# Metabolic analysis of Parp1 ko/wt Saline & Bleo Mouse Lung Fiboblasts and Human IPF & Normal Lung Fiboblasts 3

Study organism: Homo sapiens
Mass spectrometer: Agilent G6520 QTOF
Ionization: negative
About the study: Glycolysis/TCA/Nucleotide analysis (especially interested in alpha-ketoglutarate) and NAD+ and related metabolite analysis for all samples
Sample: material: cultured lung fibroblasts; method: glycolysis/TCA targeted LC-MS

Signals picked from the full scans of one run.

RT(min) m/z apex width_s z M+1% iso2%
13.88 669.457 7.0e2 22 - - -
13.88 235.179 5.6e2 29 - - -
13.90 223.019 1.3e3 19 - - -
13.90 339.031 6.2e2 58 - - -
13.92 984.000 1.1e3 17 - - -
13.92 299.006 8.8e2 22 - - -
13.92 283.070 6.5e2 8 - - -
13.92 887.980 6.2e2 10 - - -
13.92 269.245 6.1e2 21 - - -
13.92 868.006 5.6e2 7 - - -
13.97 261.055 1.3e3 9 - - -
13.97 195.810 7.0e2 4 - - -
13.98 256.852 6.5e2 8 - - -
14.00 192.957 5.9e2 31 - - -
14.02 227.099 6.8e2 9 - - -
14.05 233.923 8.1e2 38 - - -
14.07 984.012 1.4e3 31 - - -
14.07 299.003 1.3e3 9 - - -
14.07 263.049 5.9e2 8 - - -
14.10 978.976 6.6e2 65 - - -
14.12 248.043 8.4e2 19 - - -
14.12 194.904 7.5e2 20 - - -
14.13 235.178 7.3e2 9 - - -
14.13 116.070 7.2e2 8 - - -
14.15 130.086 1.1e3 103 - - -
14.15 176.045 7.8e2 24 - - -
14.15 364.889 6.1e2 22 - - -
14.17 210.930 1.3e3 44 - - -
14.17 171.137 1.0e3 17 - - -
14.18 288.907 1.0e3 40 - - -
14.20 325.017 8.6e2 43 - - -
14.20 121.030 8.3e2 37 - - -
14.22 261.055 1.3e3 8 - - -
14.23 227.201 9.4e2 51 - - -
14.28 195.810 6.4e2 18 - - -
14.30 145.059 9.1e2 5 - - -
14.30 176.042 7.3e2 6 - - -
14.32 299.008 7.7e2 7 - - -
14.33 197.805 7.9e2 29 - - -
14.35 261.058 1.3e3 30 - - -
14.35 152.881 6.7e2 31 - - -
14.35 269.926 5.7e2 13 - - -
14.37 470.253 6.5e2 11 - - -
14.40 274.052 8.4e2 34 - - -
14.40 176.044 6.7e2 21 - - -
14.40 214.033 5.7e2 12 - - -
14.42 132.134 8.6e2 6 - - -
14.43 213.966 7.4e2 9 - - -
14.43 263.054 5.6e2 15 - - -
14.45 191.987 1.1e3 15 - - -
14.45 982.474 6.9e2 6 - - -
14.45 309.032 6.4e2 9 - - -
14.47 88.040 1.3e3 14 - - -
14.48 305.023 6.9e2 17 - - -
14.52 114.018 9.5e2 16 - - -
14.53 345.024 1.3e3 11 - - -
14.55 259.113 8.5e2 7 - - -
14.57 205.008 9.1e2 13 - - -
14.57 417.001 6.5e2 28 - - -
14.60 721.061 9.7e2 24 - - -
14.62 984.000 1.1e3 27 - - -
14.63 562.033 8.8e2 14 - - -
14.63 219.977 5.8e2 20 - - -
14.65 722.057 1.3e3 22 - - -
14.65 528.077 1.3e3 19 - - -
14.65 576.025 1.1e3 21 - - -
14.65 856.979 8.5e2 46 - - -
14.65 687.100 7.0e2 13 - - -
14.67 576.031 1.0e3 15 - - -
14.67 147.158 6.5e2 12 - - -
14.67 250.032 6.0e2 16 - - -
14.68 375.017 1.1e3 12 - - -
14.68 311.169 5.9e2 15 - - -
14.70 169.030 1.1e3 21 - - -
14.72 128.137 1.1e3 20 - - -
14.72 360.045 8.3e2 9 - - -
14.72 978.971 5.6e2 15 - - -
14.73 184.000 1.1e3 28 - - -
14.73 664.102 6.1e2 15 - - -
14.75 882.022 5.9e2 68 - - -
14.77 250.027 6.8e2 6 - - -
14.78 959.980 1.5e3 63 - - -
14.78 174.990 8.6e2 13 - - -
14.78 253.212 7.0e2 5 - - -
14.82 169.029 1.0e3 11 - - -
14.82 199.167 6.1e2 34 - - -
14.82 909.055 5.9e2 81 - - -
14.83 227.985 1.2e3 10 - - -
14.83 121.032 7.8e2 41 - - -
14.83 142.020 6.6e2 76 - - -
14.85 205.007 9.8e2 14 - - -
14.87 983.991 1.1e3 6 - - -
14.87 116.072 6.8e2 67 - - -
14.90 299.007 8.1e2 13 - - -
14.93 487.282 6.5e2 10 - - -
14.98 243.041 1.4e3 11 - - -
14.98 171.136 8.5e2 41 - - -
15.00 325.015 7.6e2 9 - - -
15.00 223.018 7.3e2 15 - - -
15.00 259.128 6.5e2 24 - - -
15.02 1005.971 8.4e2 197 - - -
15.03 193.053 8.0e2 26 - - -
15.05 345.087 6.1e2 13 - - -
15.05 194.905 6.0e2 14 - - -
15.07 171.102 1.0e3 45 - - -
15.07 248.043 9.0e2 27 - - -
15.10 195.810 6.1e2 15 - - -
15.12 160.840 6.6e2 69 - - -
15.13 92.928 6.9e2 47 - - -
15.13 94.925 6.2e2 33 - - -
15.15 691.973 1.2e3 80 - - -
15.15 258.921 7.5e2 22 - - -
15.17 193.054 7.7e2 7 - - -
15.17 299.004 7.4e2 22 - - -
15.17 978.970 7.2e2 20 - - -
15.17 981.687 6.6e2 9 - - -
15.17 339.029 5.8e2 14 - - -
15.18 261.057 1.5e3 72 - - -
15.18 220.032 1.1e3 14 - - -
15.18 305.022 8.2e2 10 - - -
15.18 982.394 6.8e2 10 - - -
15.18 244.056 6.3e2 7 - - -
15.22 78.959 1.2e3 10 - - -
15.22 176.983 9.9e2 60 - - -
15.22 194.908 5.8e2 19 - - -
15.25 208.069 5.7e2 5 - - -
15.27 221.059 1.0e3 8 - - -
15.27 96.969 8.3e2 15 - - -
15.27 169.043 8.1e2 17 - - -
15.27 152.936 7.8e2 27 - - -
15.27 327.013 5.8e2 9 - - -
15.28 487.280 9.1e2 19 - - -
15.30 182.057 7.6e2 19 - - -
15.30 193.051 7.0e2 31 - - -
15.30 235.180 6.3e2 17 - - -
15.32 227.202 9.2e2 44 - - -
15.32 223.019 6.9e2 16 - - -
15.35 325.017 1.2e3 72 - - -
15.37 299.007 6.2e2 10 - - -
15.38 234.923 6.1e2 30 - - -
15.40 225.987 6.4e2 10 - - -
15.42 121.031 8.4e2 54 - - -
15.42 193.055 6.9e2 20 - - -
15.45 274.050 1.1e3 41 - - -
15.45 192.955 6.7e2 10 - - -
15.47 470.254 7.3e2 50 - - -
15.47 136.889 7.1e2 18 - - -
15.48 305.020 9.9e2 14 - - -
15.48 339.032 8.3e2 27 - - -
15.48 233.922 7.3e2 24 - - -
15.48 978.982 5.7e2 19 - - -
15.48 311.167 5.6e2 35 - - -
15.50 187.098 5.6e2 42 - - -
15.52 197.806 1.2e3 36 - - -
15.52 194.905 6.3e2 31 - - -
15.52 173.957 5.7e2 18 - - -
15.53 245.114 6.9e2 11 - - -
15.53 250.980 5.7e2 17 - - -
15.55 234.923 8.6e2 23 - - -
15.55 129.090 6.1e2 59 - - -
15.57 281.248 8.3e2 86 - - -
15.58 472.252 6.0e2 46 - - -
15.60 959.977 1.1e3 8 - - -
15.60 1063.022 6.9e2 167 - - -
15.60 136.935 6.3e2 45 - - -
15.60 145.059 5.7e2 4 - - -
15.62 143.107 1.1e3 61 - - -
15.63 327.017 5.7e2 21 - - -
15.65 199.167 6.7e2 13 - - -
15.67 250.976 6.4e2 7 - - -
15.67 433.294 5.8e2 47 - - -
15.68 1010.019 6.1e2 86 - - -
15.70 171.137 1.0e3 49 - - -
15.70 242.078 6.8e2 18 - - -
15.70 446.054 6.1e2 12 - - -
15.72 217.989 1.6e3 10 - - -
15.72 487.284 1.2e3 58 - - -
15.72 285.099 9.6e2 53 - - -
15.72 345.089 9.0e2 27 - - -
15.73 1042.030 7.9e2 8 - - -
15.73 296.084 5.7e2 12 - - -
15.75 303.012 1.1e3 9 - - -
15.75 275.110 8.8e2 7 - - -
15.75 316.062 7.6e2 8 - - -
15.77 145.060 6.7e2 14 - - -
15.77 292.892 6.6e2 12 - - -
15.77 197.804 5.6e2 7 - - -
15.78 199.968 8.3e2 13 - - -
15.78 142.018 6.0e2 20 - - -
15.80 289.119 1.2e3 11 - - -
15.80 755.987 7.4e2 8 - - -
15.82 154.028 9.4e2 7 - - -
15.82 193.055 6.1e2 11 - - -
15.82 218.029 6.1e2 10 - - -
15.82 326.088 5.6e2 10 - - -
15.83 256.236 1.5e3 16 - - -
15.83 241.057 7.0e2 13 - - -
15.85 274.050 8.5e2 9 - - -
15.85 136.888 5.9e2 6 - - -
15.88 1007.989 6.4e2 25 - - -
